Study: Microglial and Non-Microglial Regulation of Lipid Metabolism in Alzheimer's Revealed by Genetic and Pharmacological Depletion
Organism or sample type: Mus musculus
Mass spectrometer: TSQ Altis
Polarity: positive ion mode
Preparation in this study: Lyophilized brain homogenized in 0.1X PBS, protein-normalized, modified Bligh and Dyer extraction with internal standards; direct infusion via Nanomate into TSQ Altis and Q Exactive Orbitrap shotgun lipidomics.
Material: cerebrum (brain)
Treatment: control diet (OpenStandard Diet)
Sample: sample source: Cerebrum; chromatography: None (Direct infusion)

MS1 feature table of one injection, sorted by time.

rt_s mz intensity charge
341 946.1 7.1e4 -
341 659.9 7.0e4 -
341 863.9 6.9e4 -
341 970.3 6.0e4 -
342 688.4 1.1e5 -
342 858.8 1.0e5 -
342 801.9 9.7e4 -
342 908.0 9.2e4 -
342 934.8 8.4e4 -
342 996.6 7.8e4 -
342 658.4 7.4e4 -
342 612.5 6.9e4 -
343 664.3 7.6e4 -
343 861.0 7.2e4 -
343 659.1 6.5e4 -
343 882.1 6.3e4 -
344 919.7 1.1e5 -
344 652.3 1.0e5 -
344 702.9 1.0e5 -
344 863.0 9.5e4 -
344 617.1 8.7e4 -
344 625.0 8.0e4 -
344 872.4 8.0e4 -
344 650.6 7.9e4 -
344 671.6 7.8e4 -
344 944.6 7.6e4 -
344 930.0 7.1e4 -
344 997.1 5.9e4 -
345 677.9 8.6e4 -
345 622.6 7.1e4 -
345 909.6 7.0e4 -
345 633.4 1.1e5 -
345 967.7 5.1e4 -
346 615.0 1.0e5 -
346 617.4 9.0e4 -
346 624.1 8.7e4 -
346 870.0 7.9e4 -
346 912.0 7.9e4 -
346 613.0 7.2e4 -
346 939.0 7.1e4 -
